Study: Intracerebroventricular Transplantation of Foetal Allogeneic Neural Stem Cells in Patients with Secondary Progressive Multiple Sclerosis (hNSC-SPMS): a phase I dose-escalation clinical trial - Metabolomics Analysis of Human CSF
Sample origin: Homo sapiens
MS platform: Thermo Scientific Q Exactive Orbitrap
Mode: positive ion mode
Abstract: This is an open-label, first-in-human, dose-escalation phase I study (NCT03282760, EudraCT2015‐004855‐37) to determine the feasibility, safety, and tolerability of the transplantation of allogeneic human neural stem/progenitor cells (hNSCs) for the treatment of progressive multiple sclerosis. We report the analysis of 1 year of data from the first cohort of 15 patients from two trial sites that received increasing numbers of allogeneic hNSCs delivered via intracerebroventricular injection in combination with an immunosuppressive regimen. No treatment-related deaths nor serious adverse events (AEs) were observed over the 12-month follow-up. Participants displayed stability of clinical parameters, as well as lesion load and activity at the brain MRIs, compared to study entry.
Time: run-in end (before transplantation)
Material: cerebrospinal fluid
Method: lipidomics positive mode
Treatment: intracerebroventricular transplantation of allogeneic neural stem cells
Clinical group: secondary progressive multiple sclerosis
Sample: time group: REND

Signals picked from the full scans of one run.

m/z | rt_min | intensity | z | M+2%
524.7940 | 0.30 | 3.2e5 | - | -
692.8775 | 0.30 | 3.1e5 | - | -
633.1496 | 0.30 | 3.1e5 | - | -
380.8133 | 0.30 | 3.0e5 | - | -
808.7943 | 0.30 | 3.0e5 | - | -
487.1092 | 0.30 | 3.0e5 | - | -
864.7559 | 0.30 | 2.9e5 | - | -
444.7881 | 0.30 | 2.9e5 | - | -
518.8042 | 0.30 | 2.6e5 | - | -
542.8486 | 0.30 | 2.6e5 | - | -
584.7494 | 0.30 | 2.6e5 | - | -
780.7562 | 0.30 | 2.6e5 | - | -
434.8037 | 0.30 | 2.5e5 | - | -
498.9262 | 0.30 | 2.4e5 | - | -
182.0580 | 0.30 | 2.4e5 | - | -
832.8396 | 0.30 | 2.4e5 | - | -
946.7597 | 0.30 | 2.3e5 | - | -
402.8867 | 0.30 | 2.3e5 | - | -
306.9065 | 0.30 | 2.2e5 | - | -
152.0221 | 0.30 | 2.2e5 | - | -
482.9132 | 0.30 | 2.1e5 | - | -
578.9323 | 0.30 | 2.1e5 | - | -
924.7117 | 0.30 | 2.0e5 | - | -
217.0061 | 0.30 | 1.9e5 | - | -
890.7979 | 0.30 | 1.9e5 | - | -
622.8534 | 0.30 | 1.9e5 | - | -
378.8422 | 0.30 | 1.8e5 | - | -
404.8576 | 0.30 | 1.7e5 | - | -
376.8450 | 0.30 | 1.7e5 | - | -
187.0577 | 0.30 | 1.7e5 | - | -
690.7977 | 0.32 | 3.1e5 | - | -
154.0587 | 0.32 | 3.1e5 | - | -
389.0405 | 0.32 | 3.1e5 | - | -
273.0432 | 0.32 | 3.1e5 | - | -
606.7970 | 0.32 | 2.7e5 | - | -
936.8886 | 0.32 | 2.6e5 | - | -
774.8810 | 0.32 | 2.6e5 | - | -
207.0144 | 0.32 | 2.6e5 | - | -
421.2407 | 0.32 | 2.6e5 | - | -
934.8921 | 0.32 | 2.5e5 | - | -
540.8513 | 0.32 | 2.5e5 | - | -
688.7997 | 0.32 | 2.4e5 | - | -
602.9764 | 0.32 | 2.4e5 | - | -
666.7531 | 0.32 | 2.4e5 | - | -
588.9607 | 0.32 | 2.4e5 | - | -
377.2148 | 0.32 | 2.4e5 | - | -
970.8035 | 0.32 | 2.2e5 | - | -
910.8475 | 0.32 | 2.2e5 | - | -
482.8671 | 0.32 | 2.0e5 | - | -
484.8640 | 0.32 | 2.0e5 | - | -
886.8038 | 0.32 | 1.9e5 | - | -
748.7571 | 0.32 | 1.7e5 | - | -
610.7915 | 0.32 | 1.7e5 | - | -
413.0051 | 0.32 | 1.7e5 | - | -
165.0135 | 0.32 | 1.7e5 | - | -
627.0212 | 0.34 | 3.0e5 | - | -
564.8955 | 0.34 | 2.8e5 | - | -
772.8013 | 0.34 | 2.7e5 | - | -
878.8475 | 0.34 | 2.6e5 | - | -
384.8322 | 0.34 | 2.5e5 | - | -
426.9308 | 0.34 | 2.4e5 | - | -
646.8966 | 0.34 | 2.2e5 | - | -
149.0185 | 0.34 | 2.0e5 | - | -
342.9310 | 0.34 | 2.0e5 | - | -
470.8296 | 0.34 | 1.9e5 | - | -
495.0078 | 0.34 | 1.7e5 | - | -
286.9432 | 0.34 | 1.7e5 | - | -
709.0232 | 0.34 | 1.6e5 | - | -
200.0406 | 0.34 | 1.4e5 | - | -
900.8958 | 0.36 | 3.1e5 | - | -
561.1286 | 0.36 | 3.1e5 | 1 | -
820.8905 | 0.36 | 3.0e5 | - | -
450.9492 | 0.36 | 3.0e5 | - | -
368.9464 | 0.36 | 2.9e5 | - | -
616.9920 | 0.36 | 2.9e5 | - | -
762.9318 | 0.36 | 2.9e5 | - | -
670.9400 | 0.36 | 2.8e5 | - | -
254.9827 | 0.36 | 2.8e5 | - | -
231.6644 | 0.36 | 2.8e5 | - | -
508.9346 | 0.36 | 2.8e5 | - | -
805.0419 | 0.36 | 2.7e5 | - | -
395.0274 | 0.36 | 2.3e5 | - | -
322.9703 | 0.36 | 2.3e5 | - | -
452.9860 | 0.36 | 2.2e5 | - | -
228.0215 | 0.36 | 2.2e5 | - | -
530.8728 | 0.36 | 2.2e5 | - | -
948.9829 | 0.36 | 2.0e5 | - | -
612.9006 | 0.36 | 2.0e5 | - | -
554.9994 | 0.36 | 1.9e5 | - | -
634.1502 | 0.36 | 1.6e5 | - | -
844.9343 | 0.36 | 1.5e5 | - | -
567.9892 | 0.36 | 1.3e5 | - | -
205.0923 | 0.36 | 1.2e5 | - | -
472.9397 | 0.38 | 3.1e5 | - | -
554.9422 | 0.38 | 3.0e5 | - | -
578.9602 | 0.38 | 2.9e5 | - | -
726.9357 | 0.38 | 2.6e5 | - | -
554.9172 | 0.38 | 2.5e5 | - | -
390.9365 | 0.38 | 2.4e5 | - | -
664.9974 | 0.38 | 2.3e5 | - | -
418.9886 | 0.38 | 2.1e5 | - | -
286.8598 | 0.38 | 2.1e5 | - | -
184.9772 | 0.38 | 1.8e5 | - | -
598.8418 | 0.38 | 1.6e5 | - | -
866.8979 | 0.38 | 1.1e5 | - | -
355.0281 | 0.40 | 2.8e5 | - | -
250.1775 | 0.40 | 2.1e5 | - | -
286.9962 | 0.40 | 1.4e5 | - | -
352.9679 | 0.40 | 1.4e5 | - | -
381.1670 | 0.40 | 9.1e4 | - | -
441.2242 | 0.42 | 1.8e5 | - | -
649.1232 | 0.42 | 1.2e5 | 1 | -
415.0516 | 0.42 | 1.1e5 | - | -
204.9932 | 0.42 | 7.0e4 | - | -
320.9396 | 0.42 | 6.4e4 | - | -
501.0860 | 0.45 | 3.1e5 | - | -
282.2035 | 0.45 | 2.1e5 | - | -
635.1474 | 0.45 | 1.2e5 | - | -
413.2657 | 0.45 | 1.0e5 | - | -
503.0838 | 0.45 | 8.8e4 | - | -
297.0062 | 0.45 | 6.2e4 | - | -
507.0941 | 0.45 | 4.7e4 | - | -
598.9767 | 0.47 | 8.0e4 | - | -
762.9819 | 0.47 | 6.6e4 | - | -
330.9565 | 0.47 | 6.3e4 | - | -
147.1127 | 0.47 | 5.4e4 | - | -
331.9545 | 0.47 | 4.7e4 | - | -
614.9529 | 0.47 | 4.5e4 | - | -
215.0160 | 0.47 | 4.4e4 | - | -
304.0079 | 0.47 | 4.4e4 | - | -
519.1960 | 0.49 | 2.6e5 | - | -
330.0084 | 0.49 | 2.2e5 | - | -
853.4026 | 0.49 | 2.1e5 | - | -
300.2892 | 0.49 | 8.3e4 | - | -
516.9737 | 0.49 | 7.5e4 | - | -
427.0678 | 0.49 | 7.4e4 | - | -
754.9978 | 0.49 | 6.6e4 | - | -
680.9790 | 0.49 | 6.0e4 | - | -
844.9845 | 0.49 | 5.8e4 | - | -
532.9509 | 0.49 | 5.2e4 | - | -
516.3323 | 0.49 | 4.5e4 | - | -
261.1305 | 0.49 | 4.0e4 | - | -
272.0172 | 0.49 | 3.4e4 | - | -
156.0766 | 0.49 | 3.2e4 | - | -
657.0179 | 0.51 | 2.1e5 | 1 | 17
590.9925 | 0.51 | 1.7e5 | - | -
739.0207 | 0.51 | 1.4e5 | 1 | -
435.2138 | 0.51 | 1.0e5 | - | -
419.2406 | 0.51 | 1.0e5 | - | -
821.0233 | 0.51 | 8.4e4 | - | -
180.9782 | 0.51 | 7.5e4 | - | -
427.9908 | 0.51 | 3.3e4 | - | -
249.0014 | 0.53 | 1.4e5 | - | -
672.9953 | 0.53 | 9.5e4 | - | -
288.0299 | 0.53 | 7.4e4 | - | -
508.9900 | 0.55 | 2.6e5 | - | -
353.0695 | 0.55 | 1.3e5 | - | -
363.9547 | 0.55 | 8.7e4 | - | -
617.0039 | 0.55 | 4.5e4 | - | -
273.1671 | 0.55 | 3.9e4 | - | -
370.9951 | 0.57 | 5.9e4 | - | -
171.1490 | 0.57 | 5.6e4 | - | -
612.1641 | 0.57 | 2.3e4 | - | -
412.0115 | 0.59 | 1.2e5 | - | -
209.1283 | 0.59 | 2.5e4 | - | -
313.2736 | 0.59 | 2.5e4 | - | -
442.2274 | 0.59 | 2.5e4 | - | -
426.9869 | 0.61 | 2.4e5 | - | -
355.0278 | 0.61 | 1.5e5 | - | -
217.1044 | 0.61 | 1.2e5 | - | -
340.0535 | 0.61 | 1.2e5 | - | -
241.0358 | 0.61 | 8.1e4 | - | -
183.0114 | 0.61 | 5.2e4 | - | -
415.1509 | 0.61 | 5.1e4 | - | -
505.1982 | 0.61 | 4.2e4 | - | -
154.0836 | 0.61 | 3.2e4 | - | -
445.9576 | 0.61 | 2.9e4 | - | -
188.1756 | 0.61 | 2.8e4 | - | -
140.0680 | 0.61 | 2.7e4 | - | -
368.9991 | 0.61 | 2.7e4 | - | -
429.0466 | 0.64 | 3.2e5 | 1 | 27
206.0273 | 0.64 | 1.4e5 | - | -
288.9918 | 0.64 | 1.4e5 | 1 | -
248.0045 | 0.64 | 1.2e5 | - | -
452.9979 | 0.64 | 9.1e4 | - | -
535.0013 | 0.64 | 5.8e4 | - | -
391.0907 | 0.64 | 4.0e4 | - | -
457.1981 | 0.64 | 3.5e4 | - | -
487.2793 | 0.64 | 3.0e4 | - | -
185.1284 | 0.64 | 2.9e4 | - | -
280.9539 | 0.64 | 2.8e4 | - | -
417.1237 | 0.64 | 2.8e4 | - | -
265.0528 | 0.66 | 3.1e5 | - | -
326.0643 | 0.66 | 6.4e4 | - | -
345.0588 | 0.66 | 6.2e4 | - | -
301.0116 | 0.66 | 6.1e4 | - | -
327.0076 | 0.66 | 5.7e4 | - | -
367.0409 | 0.66 | 5.7e4 | - | -
286.0373 | 0.66 | 5.0e4 | - | -
287.0345 | 0.66 | 4.9e4 | - | -
358.0657 | 0.66 | 3.1e4 | - | -
369.2613 | 0.66 | 2.9e4 | - | -
309.2056 | 0.68 | 2.1e5 | - | -
345.0464 | 0.68 | 1.3e5 | - | -
339.0423 | 0.68 | 8.9e4 | - | -
361.0236 | 0.68 | 5.7e4 | - | -
331.1878 | 0.68 | 5.4e4 | - | -
367.0283 | 0.68 | 5.3e4 | - | -
385.1191 | 0.68 | 5.0e4 | - | -
251.2002 | 0.68 | 3.4e4 | - | -
360.9580 | 0.70 | 6.0e4 | - | -
553.0209 | 0.70 | 3.4e4 | - | -
367.2451 | 0.70 | 3.0e4 | - | -
420.3313 | 0.72 | 3.1e4 | - | -
297.2422 | 0.72 | 2.4e4 | - | -
137.7194 | 0.74 | 1.5e5 | - | -
375.0301 | 0.74 | 1.2e5 | - | -
252.0347 | 0.74 | 1.1e5 | - | -
419.0777 | 0.74 | 7.5e4 | - | -
441.0596 | 0.74 | 6.2e4 | - | -
289.0757 | 0.74 | 5.7e4 | - | -
192.9796 | 0.74 | 5.4e4 | - | -
146.1174 | 0.74 | 4.6e4 | - | -
569.1915 | 0.74 | 3.0e4 | - | -
220.9709 | 0.74 | 2.9e4 | - | -
289.0586 | 0.76 | 3.2e5 | - | -
282.0499 | 0.76 | 3.0e5 | - | -
283.0302 | 0.76 | 2.8e5 | - | -
271.0479 | 0.76 | 2.7e5 | - | -
333.1183 | 0.76 | 2.7e5 | - | -
284.1207 | 0.76 | 2.5e5 | - | -
266.0691 | 0.76 | 2.4e5 | - | -
285.1172 | 0.76 | 2.4e5 | - | -
329.1262 | 0.76 | 2.4e5 | - | -
338.1082 | 0.76 | 2.3e5 | - | -
331.1054 | 0.76 | 2.1e5 | - | -
228.0210 | 0.76 | 2.1e5 | - | -
397.0829 | 0.76 | 1.9e5 | 1 | -
249.0574 | 0.76 | 1.7e5 | - | -
334.1155 | 0.76 | 1.7e5 | - | -
265.0892 | 0.76 | 1.5e5 | - | -
229.0188 | 0.76 | 1.4e5 | - | -
251.0367 | 0.76 | 1.3e5 | - | -
266.0867 | 0.76 | 1.3e5 | - | -
286.0993 | 0.76 | 1.3e5 | - | -
359.1186 | 0.76 | 1.2e5 | - | -
230.0004 | 0.76 | 1.2e5 | - | -
209.0112 | 0.76 | 1.1e5 | - | -
354.2845 | 0.76 | 1.1e5 | - | -
287.0966 | 0.76 | 9.6e4 | - | -
230.9805 | 0.76 | 9.4e4 | - | -
302.0570 | 0.76 | 9.0e4 | - | -
253.0162 | 0.76 | 8.4e4 | - | -
230.9980 | 0.76 | 8.4e4 | - | -
288.0783 | 0.76 | 8.0e4 | - | -
210.9906 | 0.76 | 7.7e4 | - | -
419.0647 | 0.76 | 7.1e4 | - | -
208.0314 | 0.76 | 7.1e4 | - | -
253.9964 | 0.76 | 6.8e4 | - | -
270.0677 | 0.76 | 6.2e4 | - | -
268.0885 | 0.76 | 6.1e4 | - | -
357.1387 | 0.76 | 6.1e4 | - | -
308.1164 | 0.76 | 5.6e4 | - | -
413.0605 | 0.76 | 5.5e4 | - | -
284.0297 | 0.76 | 5.4e4 | - | -
254.0140 | 0.76 | 5.3e4 | - | -
271.0653 | 0.76 | 5.2e4 | - | -
209.0286 | 0.76 | 4.2e4 | - | -
441.0466 | 0.76 | 3.9e4 | - | -
290.0584 | 0.76 | 3.9e4 | - | -
165.0007 | 0.76 | 3.4e4 | - | -
153.1021 | 0.76 | 3.2e4 | - | -
171.1127 | 0.76 | 3.0e4 | - | -
169.1334 | 0.76 | 3.0e4 | - | -
148.1331 | 0.76 | 2.8e4 | - | -
397.2006 | 0.78 | 2.6e5 | 1 | -
846.4407 | 0.78 | 2.5e5 | 1 | -
295.1173 | 0.78 | 2.2e5 | - | -
519.1963 | 0.78 | 2.2e5 | 1 | -
135.0802 | 0.78 | 1.6e5 | - | -
504.2956 | 0.78 | 9.4e4 | - | -
515.2748 | 0.78 | 4.8e4 | - | -
133.0649 | 0.78 | 4.7e4 | - | -
593.1571 | 0.78 | 3.2e4 | - | -
595.0098 | 0.78 | 3.0e4 | - | -
399.3467 | 0.78 | 3.0e4 | - | -
568.9988 | 0.78 | 2.9e4 | - | -
670.2419 | 0.78 | 2.9e4 | - | -
218.1750 | 0.78 | 2.8e4 | - | -
239.1488 | 0.78 | 2.7e4 | - | -
151.0240 | 0.78 | 2.7e4 | - | -
191.0916 | 0.78 | 2.2e4 | - | -
446.2530 | 0.81 | 2.5e5 | 1 | -
488.2999 | 0.81 | 1.2e5 | 1 | -
516.3319 | 0.81 | 1.2e5 | - | -
529.2906 | 0.81 | 1.1e5 | - | -
490.2797 | 0.81 | 9.4e4 | 1 | -
455.2530 | 0.81 | 6.8e4 | - | -
281.9517 | 0.81 | 6.1e4 | - | -
486.9953 | 0.81 | 5.9e4 | - | -
168.1131 | 0.81 | 3.4e4 | - | -
371.3154 | 0.81 | 3.3e4 | - | -
472.9789 | 0.81 | 3.2e4 | - | -
203.0931 | 0.81 | 3.0e4 | - | -
300.2891 | 0.83 | 9.8e4 | - | -
642.2095 | 0.83 | 3.0e4 | - | -
206.0773 | 0.85 | 1.0e5 | - | -
222.0550 | 0.85 | 8.7e4 | - | -
198.9889 | 0.85 | 5.6e4 | - | -
199.0389 | 0.85 | 5.5e4 | - | -
431.0037 | 0.85 | 5.4e4 | - | -
435.2134 | 0.85 | 5.3e4 | - | -
267.1223 | 0.85 | 4.4e4 | - | -
513.0063 | 0.85 | 4.4e4 | - | -
241.0493 | 0.85 | 2.9e4 | - | -
582.2064 | 0.85 | 2.4e4 | - | -
528.9828 | 0.85 | 2.1e4 | - | -
142.0348 | 0.87 | 1.8e5 | 1 | -
183.0614 | 0.87 | 1.2e5 | - | -
222.0049 | 0.87 | 9.9e4 | - | -
471.0182 | 0.87 | 6.2e4 | - | -
168.1020 | 0.87 | 5.0e4 | - | -
362.9567 | 0.87 | 5.0e4 | - | -
343.2949 | 0.87 | 5.0e4 | - | -
391.0124 | 0.87 | 3.1e4 | - | -
611.1658 | 0.87 | 2.5e4 | - | -
562.1284 | 0.87 | 2.4e4 | - | -
160.0454 | 0.89 | 4.4e4 | - | -
183.0978 | 0.89 | 3.7e4 | - | -
185.0591 | 0.89 | 2.1e4 | - | -
353.0693 | 0.91 | 7.0e4 | - | -
225.0716 | 0.91 | 3.0e4 | - | -
431.3151 | 0.91 | 2.9e4 | - | -
328.3209 | 0.91 | 2.1e4 | - | -
158.0124 | 0.93 | 1.1e5 | - | -
349.0003 | 0.93 | 6.9e4 | - | -
381.1667 | 0.93 | 2.1e4 | - | -
457.1984 | 0.96 | 3.0e4 | - | -
521.1834 | 0.96 | 2.4e4 | - | -
486.0947 | 0.98 | 7.5e4 | - | -
228.2685 | 0.98 | 6.1e4 | - | -
301.1405 | 0.98 | 5.0e4 | - | -
221.0869 | 0.98 | 4.1e4 | - | -
325.2009 | 0.98 | 3.4e4 | - | -
505.1983 | 0.98 | 3.3e4 | - | -
144.0324 | 0.98 | 3.0e4 | - | -
415.1502 | 0.98 | 2.6e4 | - | -
369.0668 | 0.98 | 2.1e4 | - | -
202.0559 | 1.00 | 4.3e4 | - | -
397.1410 | 1.00 | 4.0e4 | - | -
204.0900 | 1.02 | 3.9e4 | - | -
413.0728 | 1.04 | 3.1e5 | 1 | 18
429.0468 | 1.04 | 1.1e5 | 1 | 24
166.0514 | 1.04 | 1.1e5 | - | -
347.1209 | 1.04 | 2.5e4 | - | -
163.0633 | 1.04 | 2.2e4 | - | -
471.2139 | 1.04 | 2.2e4 | - | -
300.0238 | 1.04 | 2.1e4 | - | -
179.0762 | 1.06 | 4.6e4 | - | -
128.1070 | 1.06 | 4.3e4 | - | -
243.1188 | 1.06 | 4.1e4 | - | -
487.2801 | 1.06 | 3.7e4 | - | -
154.0974 | 1.06 | 3.6e4 | - | -
350.0016 | 1.06 | 2.5e4 | - | -
139.1229 | 1.06 | 2.1e4 | - | -
209.0809 | 1.06 | 2.1e4 | - | -
364.0162 | 1.06 | 2.1e4 | - | -
194.1179 | 1.06 | 1.8e4 | - | -
487.0917 | 1.09 | 1.9e5 | 1 | 23
503.0656 | 1.09 | 1.1e5 | 1 | 29
404.9928 | 1.09 | 7.5e4 | - | -
385.1193 | 1.09 | 7.1e4 | - | -
407.1011 | 1.09 | 5.2e4 | - | -
465.1097 | 1.09 | 5.1e4 | - | -
348.0388 | 1.09 | 3.6e4 | - | -
257.2110 | 1.09 | 3.0e4 | - | -
139.0178 | 1.09 | 2.5e4 | - | -
305.1091 | 1.09 | 2.5e4 | - | -
307.0123 | 1.09 | 2.3e4 | - | -
200.1131 | 1.09 | 2.1e4 | - | -
184.1332 | 1.09 | 1.9e4 | - | -
172.0967 | 1.09 | 1.9e4 | - | -
301.0442 | 1.09 | 1.9e4 | - | -
309.2058 | 1.11 | 2.9e5 | 1 | -
331.1879 | 1.11 | 4.9e4 | - | -
346.1259 | 1.11 | 3.0e4 | - | -
242.0891 | 1.11 | 2.7e4 | - | -
288.2892 | 1.11 | 2.4e4 | - | -
322.9895 | 1.13 | 5.5e4 | - | -
221.1173 | 1.13 | 3.9e4 | - | -
392.2870 | 1.13 | 3.4e4 | - | -
286.0784 | 1.13 | 3.0e4 | - | -
299.2578 | 1.13 | 3.0e4 | - | -
313.2736 | 1.13 | 2.7e4 | - | -
284.2948 | 1.13 | 2.3e4 | - | -
173.0783 | 1.13 | 2.2e4 | - | -
244.1029 | 1.15 | 1.1e5 | - | -
389.0151 | 1.15 | 1.0e5 | - | -
379.1304 | 1.15 | 3.4e4 | - | -
359.0561 | 1.17 | 2.0e5 | - | -
